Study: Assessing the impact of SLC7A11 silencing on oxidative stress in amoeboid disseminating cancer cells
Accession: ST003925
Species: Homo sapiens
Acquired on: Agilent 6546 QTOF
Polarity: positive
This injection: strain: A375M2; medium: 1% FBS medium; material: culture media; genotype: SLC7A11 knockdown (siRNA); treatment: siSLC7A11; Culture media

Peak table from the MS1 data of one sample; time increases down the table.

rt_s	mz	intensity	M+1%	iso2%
613	613.072	1.1e4	40	-
613	629.309	1.0e4	-	-
613	336.118	7.9e3	-	-
613	811.013	6.6e3	-	-
613	474.186	6.0e3	-	-
614	619.087	9.8e3	-	-
614	869.210	9.7e3	52	-
614	102.054	8.3e3	-	-
614	211.693	6.6e3	-	-
614	137.069	5.9e3	-	-
614	211.642	5.8e3	-	-
615	573.215	4.5e4	35	-
615	749.175	3.6e4	33	11
615	1129.458	3.0e4	63	23
615	114.053	2.3e4	-	-
615	455.079	2.2e4	27	46
615	771.158	2.1e4	-	-
615	535.085	1.9e4	32	-
615	170.107	1.9e4	-	-
615	813.377	1.8e4	53	33
615	529.069	1.7e4	32	-
615	211.368	1.6e4	-	-
615	211.351	1.5e4	-	-
615	705.030	1.4e4	31	-
615	785.208	1.3e4	36	-
615	499.053	1.3e4	-	-
615	595.206	1.3e4	-	-
615	199.051	1.2e4	-	-
615	521.036	1.1e4	-	-
615	249.088	1.1e4	-	-
615	100.038	1.0e4	-	-
615	156.092	1.0e4	-	-
615	372.150	1.0e4	-	-
615	184.095	9.6e3	-	-
615	1049.278	9.5e3	-	-
615	1021.280	8.4e3	65	-
615	697.355	8.2e3	-	-
615	100.074	8.0e3	-	-
615	711.218	7.6e3	49	62
615	791.395	7.3e3	-	-
615	445.116	7.3e3	-	-
615	141.137	7.1e3	-	-
615	1107.466	6.8e3	-	-
615	567.205	6.7e3	-	-
615	649.200	6.4e3	-	-
615	1123.439	6.4e3	-	-
615	211.656	6.4e3	-	-
615	589.187	6.2e3	-	-
615	211.496	6.1e3	-	-
616	317.084	3.1e4	17	-
616	647.018	2.2e4	21	-
616	1113.481	2.2e4	79	47
616	1135.475	1.5e4	59	-
616	110.974	1.4e4	-	-
616	793.141	1.4e4	-	-
616	765.143	1.2e4	30	-
616	211.402	1.2e4	-	-
616	1071.262	1.2e4	-	-
616	941.103	9.9e3	-	-
616	867.308	9.9e3	-	-
616	1407.580	8.7e3	70	-
616	845.320	8.6e3	-	-
616	211.474	7.9e3	-	-
616	211.493	7.5e3	-	-
616	799.157	7.3e3	-	-
616	494.040	6.6e3	-	-
616	509.213	6.5e3	-	-
616	211.622	6.3e3	-	-
616	211.531	6.2e3	-	-
616	124.038	6.1e3	-	-
616	253.047	5.8e3	-	-
617	325.121	2.3e4	28	17
617	509.003	1.4e4	-	-
617	536.272	8.2e3	-	-
617	1391.606	6.1e3	-	-
618	684.964	9.1e3	-	-
618	363.080	7.2e3	-	-
619	503.188	1.8e4	23	-
619	267.118	1.5e4	-	-
619	673.333	1.4e4	-	-
619	390.099	1.2e4	-	-
619	226.053	8.7e3	-	-
620	390.878	3.5e4	-	-
620	328.126	3.3e4	20	-
620	130.085	2.3e4	-	-
620	158.079	1.7e4	-	-
620	652.405	1.4e4	30	-
620	340.174	1.4e4	-	-
620	713.414	8.8e3	-	-
620	223.092	8.5e3	-	-
620	158.058	7.8e3	-	-
620	627.313	7.7e3	30	-
620	269.110	7.1e3	-	-
620	148.074	6.7e3	-	-
621	180.061	4.0e4	11	10
621	300.131	3.0e4	-	-
621	102.924	2.3e4	-	-
621	116.940	2.3e4	-	-
621	114.036	1.7e4	-	-
621	428.825	1.6e4	-	-
621	534.116	1.5e4	47	-
621	453.338	1.1e4	31	-
621	126.935	1.0e4	-	-
621	258.879	8.6e3	-	-
621	140.949	8.1e3	-	-
621	374.901	7.9e3	-	-
621	491.294	7.0e3	37	-
621	109.942	6.1e3	-	-
621	372.868	5.9e3	-	-
622	176.969	4.1e4	-	-
622	236.898	4.1e4	-	-
622	180.928	1.5e4	20	-
622	198.939	1.4e4	-	-
622	242.031	1.3e4	-	-
622	434.841	1.3e4	-	-
622	117.930	1.1e4	-	-
622	741.380	7.4e3	-	-
622	239.965	7.3e3	-	-
622	450.806	7.0e3	-	-
622	304.884	6.4e3	-	-
622	218.937	6.0e3	-	-
623	298.867	1.3e4	-	-
623	218.887	9.1e3	-	-
623	318.224	7.6e3	-	-
624	386.188	1.2e4	30	-
624	212.116	6.8e3	-	-
625	277.152	7.5e3	-	-
626	323.157	2.0e4	20	-
626	295.112	1.7e4	19	-
626	878.322	8.0e3	76	-
627	362.188	4.5e4	38	-
627	696.431	9.8e3	-	-
627	881.334	8.2e3	75	-
627	528.195	6.4e3	-	-
627	359.031	5.9e3	-	-
628	345.138	2.4e4	-	-
628	260.183	1.4e4	-	-
629	470.183	2.2e4	-	-
629	548.143	1.1e4	25	-
629	383.029	7.6e3	-	-
629	340.877	7.4e3	-	-
629	478.131	6.4e3	-	-
630	382.924	2.6e4	13	-
630	214.926	1.4e4	-	-
630	252.863	1.3e4	-	-
630	175.041	1.3e4	-	-
630	350.983	8.7e3	-	-
630	440.171	7.4e3	-	-
630	136.930	7.3e3	-	-
631	625.146	2.2e4	28	-
631	169.015	1.4e4	-	-
631	540.984	1.2e4	-	-
631	505.138	1.0e4	27	-
631	233.080	8.9e3	-	-
631	141.021	7.8e3	-	-
631	456.823	7.4e3	-	-
631	687.013	7.1e3	34	-
631	350.981	6.9e3	-	-
632	366.959	4.0e4	10	-
632	388.941	2.5e4	-	-
632	479.119	1.6e4	29	-
632	327.076	1.5e4	-	-
632	215.021	8.7e3	-	-
632	771.172	7.2e3	-	-
632	123.010	5.9e3	-	-
633	745.412	4.1e4	36	13
633	157.016	2.5e4	-	-
633	467.086	1.4e4	26	-
633	210.042	1.3e4	-	-
633	125.026	1.3e4	-	-
633	619.129	1.2e4	35	-
633	294.977	1.1e4	-	-
633	202.922	9.8e3	-	-
633	777.189	9.7e3	-	-
633	534.968	9.6e3	-	-
633	305.082	9.5e3	-	-
633	194.064	7.3e3	-	-
633	267.154	6.6e3	-	-
633	740.457	6.0e3	-	-
634	384.200	2.3e4	47	-
635	384.070	7.0e3	-	-
636	272.183	1.2e4	-	-
636	407.988	9.7e3	-	-
636	237.002	7.6e3	-	-
636	429.969	6.6e3	-	-
637	238.043	2.0e4	-	-
637	384.149	2.0e4	-	-
637	232.026	1.8e4	15	-
637	1019.533	1.4e4	-	-
637	820.424	1.1e4	-	-
637	362.168	9.4e3	-	-
637	297.085	9.0e3	-	-
637	188.036	6.8e3	-	-
637	1035.016	6.3e3	-	-
637	504.175	6.3e3	-	-
637	776.206	6.2e3	-	-
637	216.061	6.1e3	-	-
637	1036.277	6.1e3	-	-
638	816.027	4.4e4	18	-
638	816.428	4.1e4	-	-
638	1020.034	3.5e4	19	-
638	1019.782	2.5e4	121	-
638	816.628	2.5e4	-	-
638	1025.278	2.1e4	88	-
638	1025.528	2.0e4	78	-
638	1020.534	2.0e4	-	-
638	816.830	1.8e4	-	-
638	820.623	1.8e4	-	-
638	815.827	1.7e4	-	-
638	820.825	1.2e4	-	-
638	481.170	1.1e4	-	-
638	1031.021	1.1e4	72	-
638	1030.775	9.5e3	88	-
638	824.016	8.1e3	-	-
638	1025.030	7.8e3	-	-
638	823.618	7.6e3	38	-
638	821.021	7.5e3	-	-
638	1036.519	7.3e3	-	-
638	798.618	7.3e3	-	-
638	969.995	6.8e3	-	-
638	315.172	6.6e3	-	-
638	1042.019	6.4e3	-	-
638	1029.520	6.1e3	76	-
638	799.228	5.9e3	-	-
639	406.214	2.8e4	45	-
639	789.438	2.4e4	33	-
639	260.183	2.1e4	-	-
639	438.202	1.4e4	-	-
639	798.823	1.2e4	-	-
639	799.024	9.3e3	-	-
639	823.815	9.3e3	-	-
639	353.154	6.3e3	-	-
639	510.287	6.2e3	-	-
640	230.046	4.5e4	12	-
640	586.027	9.9e3	-	-
640	132.100	7.8e3	-	-
640	293.144	7.8e3	-	-
640	998.281	5.9e3	-	-
641	416.082	2.2e4	21	-
641	314.168	2.1e4	-	-
641	336.150	2.0e4	-	-
641	841.239	1.5e4	-	-
641	1051.040	1.5e4	110	-
641	390.155	1.2e4	-	-
641	841.437	1.1e4	70	-
641	447.138	1.0e4	-	-
641	841.637	9.8e3	-	-
641	1056.794	8.9e3	-	-
641	1056.540	7.8e3	82	-
641	184.040	7.5e3	-	-
641	202.051	7.1e3	-	-
641	1057.032	6.5e3	56	-
642	857.353	3.2e4	44	-
642	1129.458	2.4e4	-	-
642	1051.051	1.9e4	85	-
642	110.974	1.8e4	-	-
642	1051.297	1.7e4	38	45
642	1113.481	1.5e4	77	53
642	509.003	1.4e4	-	-
642	341.099	1.3e4	-	-
642	370.095	1.1e4	-	-
642	425.156	9.6e3	-	-
642	1051.792	9.2e3	70	-
642	666.205	8.8e3	-	-
642	1050.797	8.0e3	89	-
642	515.019	7.8e3	-	-
642	1056.782	7.2e3	-	-
642	668.994	7.1e3	-	-
642	477.071	6.9e3	-	-
642	128.069	6.9e3	-	-
642	176.064	6.6e3	-	-
642	336.119	6.0e3	-	-
643	183.147	4.4e4	11	-
643	573.215	4.1e4	28	-
643	851.336	4.0e4	49	-
643	727.196	3.6e4	32	-
643	114.054	2.3e4	-	-
643	1107.474	2.2e4	63	22
643	493.036	2.0e4	17	-
643	749.174	1.7e4	36	-
643	211.386	1.6e4	-	-
643	317.085	1.5e4	-	-
643	455.078	1.5e4	35	-
643	325.121	1.5e4	-	-
643	211.402	1.3e4	-	-
643	211.420	1.1e4	-	-
643	165.062	1.1e4	-	-
643	813.376	1.0e4	-	-
643	100.038	1.0e4	-	-
643	771.157	9.9e3	-	-
643	765.140	9.0e3	37	-
643	477.061	8.5e3	-	-
643	249.088	7.6e3	-	-
643	425.051	7.0e3	-	-
643	211.441	6.7e3	-	-
643	457.068	6.7e3	-	-
643	232.983	6.1e3	-	-
643	845.321	6.0e3	-	-
644	318.139	4.2e4	21	-
644	261.019	3.8e4	14	-
644	655.162	3.6e4	37	11
644	649.146	3.5e4	36	12
644	905.286	3.2e4	55	20
644	158.116	2.3e4	-	-
644	141.065	2.1e4	-	-
644	825.108	2.0e4	39	-
644	170.108	1.7e4	-	-
644	265.113	1.5e4	-	-
644	647.018	1.3e4	-	-
644	1053.040	1.2e4	-	-
644	677.143	1.1e4	-	-
644	671.129	9.8e3	-	-
644	927.265	9.5e3	60	-
644	933.282	9.4e3	85	-
644	553.002	9.1e3	-	-
644	1052.538	8.3e3	107	-
644	889.308	7.7e3	-	-
644	211.456	7.5e3	-	-
644	100.074	7.2e3	-	-
644	211.496	7.1e3	-	-
644	137.069	6.9e3	-	-
644	1123.439	6.7e3	66	-
644	775.058	6.7e3	-	-
644	1003.199	6.6e3	59	-
644	1021.279	6.3e3	-	-
644	141.137	6.3e3	-	-
644	226.075	6.3e3	-	-
644	244.086	6.2e3	-	-
644	929.036	6.1e3	-	-
644	115.053	5.9e3	-	-
645	399.023	2.4e4	30	-
645	633.177	2.2e4	49	-
645	325.077	1.9e4	45	-
645	833.463	1.8e4	43	-
645	356.116	1.5e4	-	-
645	138.090	1.3e4	-	-
645	296.158	1.3e4	-	-
645	753.075	1.0e4	44	-
645	197.057	1.0e4	-	-
645	1052.548	9.6e3	92	-
645	181.063	9.2e3	-	-
645	502.103	9.1e3	75	-
645	136.074	7.5e3	-	-
645	574.984	6.7e3	-	-
645	611.200	5.8e3	-	-
646	377.041	3.9e4	22	-
646	274.095	2.9e4	25	-
646	374.167	9.6e3	-	-
646	383.167	8.7e3	-	-
646	268.043	7.2e3	-	-
646	842.832	6.5e3	-	-
646	334.135	6.5e3	-	-
646	212.035	5.9e3	-	-
646	144.064	5.9e3	-	-
647	531.214	2.5e4	38	-
647	417.033	7.9e3	-	-
647	255.078	7.2e3	-	-
647	841.038	6.5e3	56	-
648	393.006	2.7e4	-	-
648	396.149	2.4e4	25	-
648	867.642	2.0e4	-	-
648	348.234	1.9e4	-	-
648	1084.054	1.8e4	77	-
648	1083.804	1.4e4	124	-
648	867.851	1.3e4	-	-
648	374.033	1.1e4	52	-
648	434.033	8.1e3	-	-
648	1089.295	7.8e3	85	-
648	245.093	7.5e3	-	-
648	867.042	6.2e3	-	-
649	260.183	3.7e4	-	-
649	176.969	2.0e4	-	-
649	867.443	1.6e4	-	-
649	236.898	1.6e4	-	-
649	568.968	1.4e4	-	-
649	450.240	1.3e4	-	-
649	867.840	1.2e4	-	-
649	116.940	1.2e4	-	-
649	410.067	1.1e4	-	-
649	265.101	1.1e4	-	-
649	158.025	1.1e4	-	-
649	119.917	9.0e3	-	-
649	180.928	7.9e3	-	-
649	149.987	7.2e3	-	-
649	201.067	7.2e3	-	-
649	366.076	6.9e3	-	-
649	209.531	6.3e3	-	-
649	189.019	6.2e3	-	-
650	716.425	1.1e4	-	-
650	497.154	1.1e4	-	-
651	537.146	3.3e4	-	-
652	1674.535	6.5e3	-	-
653	456.175	9.4e3	-	-
653	803.454	8.4e3	-	-
655	258.150	4.5e4	-	-
655	551.233	3.5e4	-	-
655	112.111	2.9e4	-	-
655	169.132	2.3e4	-	-
655	807.372	1.8e4	-	-
655	579.231	1.5e4	-	-
